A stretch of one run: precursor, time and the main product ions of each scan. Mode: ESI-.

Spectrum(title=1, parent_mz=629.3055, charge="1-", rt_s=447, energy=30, mz_array=[409.2038, 425.1969, 461.0146, 461.0990, 462.1005, 575.1886, 582.5510, 583.2128, 583.2999, 584.3019], intensity_array=[0.052, 0.023, 0.022, 0.631, 0.139, 0.047, 0.031, 0.020, 1.000, 0.203])

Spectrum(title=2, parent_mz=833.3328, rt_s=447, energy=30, mz_array=[99.9263, 114.9343, 116.9290, 117.9287, 168.0432, 224.0694, 241.0130, 255.2349, 279.2339, 281.2495, 282.2528, 283.2652, 284.2686, 309.2825, 499.3468, 500.3471, 508.3438, 772.6428, 773.6328], intensity_array=[0.048, 0.034, 1.000, 0.050, 0.049, 0.026, 0.022, 0.035, 0.032, 0.969, 0.166, 0.343, 0.061, 0.029, 0.025, 0.024, 0.030, 0.081, 0.025])

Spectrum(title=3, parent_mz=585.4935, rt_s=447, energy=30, mz_array=[61.9886, 253.2180, 254.2213], intensity_array=[0.171, 1.000, 0.067])

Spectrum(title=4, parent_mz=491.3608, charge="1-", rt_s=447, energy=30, mz_array=[433.2644, 434.2662], intensity_array=[1.000, 0.129])

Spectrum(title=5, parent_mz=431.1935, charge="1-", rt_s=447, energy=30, mz_array=[85.1223, 160.9010, 162.9167, 177.9039, 178.9113, 257.2386, 296.8625, 300.8768, 413.1823, 431.1942], intensity_array=[0.017, 0.025, 0.139, 0.074, 0.228, 0.020, 0.021, 0.020, 0.160, 1.000])

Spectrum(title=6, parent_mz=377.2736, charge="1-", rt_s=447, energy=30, mz_array=[68.6738, 91.5932, 117.0502, 124.7897, 126.4154, 202.8790, 262.0536], intensity_array=[0.767, 0.983, 0.811, 0.944, 1.000, 0.799, 0.875])

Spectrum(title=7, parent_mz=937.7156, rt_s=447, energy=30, mz_array=[99.9262, 100.9343, 116.9289, 117.9294, 235.0845, 237.1217, 241.2184, 253.2189, 269.2491, 279.2348, 397.1422, 434.4130, 455.3557, 456.3627, 493.2538, 525.6677, 526.1843, 528.3088, 539.2095, 540.2070, 541.2101, 542.2172, 612.2225, 613.2358, 625.2485, 749.4517, 891.5295], intensity_array=[0.073, 0.066, 1.000, 0.059, 0.041, 0.043, 0.121, 0.047, 0.083, 0.104, 0.043, 0.034, 0.261, 0.040, 0.036, 0.040, 0.244, 0.038, 0.036, 0.108, 0.280, 0.053, 0.076, 0.066, 0.038, 0.075, 0.081])

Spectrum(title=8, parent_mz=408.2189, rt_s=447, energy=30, mz_array=[245.0826, 269.1186, 272.0950, 273.0775, 274.0862, 284.1422, 297.1145, 311.1300, 312.1374, 340.1317, 408.2208], intensity_array=[0.037, 0.024, 0.045, 1.000, 0.038, 0.203, 0.045, 0.064, 0.327, 0.028, 0.165])

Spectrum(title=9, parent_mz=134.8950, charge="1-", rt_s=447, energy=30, mz_array=[134.8665, 134.8952, 134.9167, 134.9220, 134.9396], intensity_array=[0.039, 1.000, 0.008, 0.007, 0.006])

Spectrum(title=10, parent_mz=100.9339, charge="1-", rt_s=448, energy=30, mz_array=[73.0297, 83.9321, 100.9340], intensity_array=[0.007, 0.006, 1.000])

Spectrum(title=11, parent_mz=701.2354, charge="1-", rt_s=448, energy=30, mz_array=[78.9592, 114.9337, 116.9289, 117.9294, 152.9964, 253.2178, 254.2215, 255.2334, 256.2367, 267.2347, 279.2341, 280.2365, 281.2495, 282.2523, 283.2651, 284.2682, 309.2785, 355.3246, 367.3575, 368.3625, 398.3645, 410.3634, 436.2824, 654.6025, 655.3386, 655.6099, 656.3398, 665.2220], intensity_array=[0.086, 0.020, 1.000, 0.043, 0.162, 0.202, 0.099, 0.130, 0.024, 0.053, 0.036, 0.033, 0.452, 0.091, 0.275, 0.066, 0.026, 0.043, 0.089, 0.089, 0.032, 0.034, 0.034, 0.155, 0.154, 0.059, 0.030, 0.020])

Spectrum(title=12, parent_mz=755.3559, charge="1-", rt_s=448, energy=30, mz_array=[99.9263, 114.9346, 116.9289, 117.9293, 152.9963, 262.2424, 277.2189, 278.2219, 279.2328, 281.2501, 339.3280, 340.3311, 423.4201, 493.3353, 583.2966, 584.3017, 585.2990, 586.3005, 587.2988, 699.3997, 718.5023, 722.5228], intensity_array=[0.042, 0.045, 1.000, 0.035, 0.262, 0.024, 0.101, 0.033, 0.300, 0.029, 0.433, 0.231, 0.111, 0.043, 0.044, 0.135, 0.202, 0.057, 0.028, 0.029, 0.027, 0.025])

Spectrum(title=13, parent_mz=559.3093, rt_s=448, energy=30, mz_array=[96.9604, 227.2024, 391.2349, 559.3156], intensity_array=[0.242, 0.272, 0.586, 1.000])

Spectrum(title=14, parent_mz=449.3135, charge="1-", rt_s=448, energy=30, mz_array=[271.0353, 356.0016, 391.2202, 413.8172], intensity_array=[0.404, 0.410, 1.000, 0.316])

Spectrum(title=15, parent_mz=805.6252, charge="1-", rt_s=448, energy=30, mz_array=[116.9289, 255.2333, 256.2372, 281.2498, 282.2528, 503.0552, 505.0555, 627.5230, 628.5271, 759.6183], intensity_array=[0.026, 0.076, 0.023, 0.140, 0.073, 0.033, 0.027, 1.000, 0.173, 0.050])

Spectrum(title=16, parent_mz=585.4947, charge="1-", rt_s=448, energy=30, mz_array=[61.9886, 253.2180, 254.2213, 453.2016, 567.2825], intensity_array=[0.182, 1.000, 0.060, 0.025, 0.027])

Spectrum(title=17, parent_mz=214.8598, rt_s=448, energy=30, mz_array=[114.9344, 116.9289, 134.0073, 197.8572, 198.8575, 214.8600], intensity_array=[0.241, 0.244, 0.066, 1.000, 0.026, 0.961])

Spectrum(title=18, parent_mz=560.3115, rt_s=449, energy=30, mz_array=[70.0206, 96.9602, 176.0242, 220.8949, 227.2023, 283.8342, 345.9486, 383.1210, 391.2354, 392.2382, 409.2051, 425.1954], intensity_array=[0.135, 0.405, 0.138, 0.122, 0.435, 0.151, 0.124, 1.000, 0.510, 0.198, 0.242, 0.260])

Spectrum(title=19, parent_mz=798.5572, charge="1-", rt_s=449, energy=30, mz_array=[99.9263, 114.9344, 116.9289, 117.9296, 168.0442, 178.8846, 196.8945, 606.3555], intensity_array=[0.032, 0.021, 1.000, 0.050, 0.026, 0.022, 0.022, 0.038])

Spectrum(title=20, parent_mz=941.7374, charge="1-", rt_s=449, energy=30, mz_array=[116.9290, 117.9292, 281.2495, 548.9150, 647.8013, 696.9047, 755.0870], intensity_array=[1.000, 0.111, 0.123, 0.087, 0.084, 0.085, 0.128])

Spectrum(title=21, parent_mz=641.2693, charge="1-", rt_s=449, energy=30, mz_array=[99.9260, 107.8853, 116.9290, 117.9292, 118.9272, 151.9009, 277.7398, 308.1995, 337.7267, 409.2051, 423.1808, 439.1796, 463.2758, 464.2757, 465.2773, 505.3212, 506.3234, 507.3252, 511.1691, 512.1703, 596.5724, 597.5681, 625.2549], intensity_array=[0.034, 0.021, 0.652, 0.179, 0.056, 0.022, 0.023, 0.021, 0.021, 0.030, 0.023, 0.024, 0.067, 0.146, 0.102, 0.049, 0.103, 0.045, 1.000, 0.160, 0.028, 0.031, 0.079])

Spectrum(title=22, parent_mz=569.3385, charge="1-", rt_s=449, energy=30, mz_array=[391.2351, 392.2375, 505.3227, 523.3355], intensity_array=[1.000, 0.110, 0.030, 0.044])

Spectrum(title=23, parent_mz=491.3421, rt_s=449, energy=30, mz_array=[433.2646, 434.2666], intensity_array=[1.000, 0.134])

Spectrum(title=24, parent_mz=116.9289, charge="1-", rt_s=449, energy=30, mz_array=[99.9261, 116.9290], intensity_array=[0.020, 1.000])

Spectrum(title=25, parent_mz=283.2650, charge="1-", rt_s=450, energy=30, mz_array=[52.9296, 283.2651], intensity_array=[0.005, 1.000])

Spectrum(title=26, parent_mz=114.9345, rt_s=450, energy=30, mz_array=[97.9316, 114.9345], intensity_array=[0.025, 1.000])

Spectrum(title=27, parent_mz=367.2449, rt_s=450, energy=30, mz_array=[61.0781], intensity_array=[1.000])

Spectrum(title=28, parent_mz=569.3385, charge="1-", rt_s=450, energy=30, mz_array=[391.1695, 391.2353, 392.2375, 393.2356, 394.2378, 506.3189, 507.3238, 524.3361, 525.3337], intensity_array=[0.026, 0.634, 1.000, 0.805, 0.042, 0.032, 0.046, 0.034, 0.056])

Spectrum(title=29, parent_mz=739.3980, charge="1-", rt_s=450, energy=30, mz_array=[99.9261, 116.9289, 117.9292, 279.2336, 527.1813, 685.2964], intensity_array=[0.024, 1.000, 0.046, 0.056, 0.056, 0.051])

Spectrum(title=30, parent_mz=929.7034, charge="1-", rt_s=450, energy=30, mz_array=[107.7060, 327.2030], intensity_array=[0.813, 1.000])

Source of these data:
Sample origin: Chryseobacterium timonianum
Instrument: Thermo Orbitrap Exploris 120
Group: psychrophile
Material: sterilized milk culture
Method: negative ion mode
Strain: isolate C5
Treatment: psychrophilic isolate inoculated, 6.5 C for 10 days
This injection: chromatography: Reversed phase; ACQUITY UPLC HSS T3 (150 x 2.1mm,1.8um)
Project: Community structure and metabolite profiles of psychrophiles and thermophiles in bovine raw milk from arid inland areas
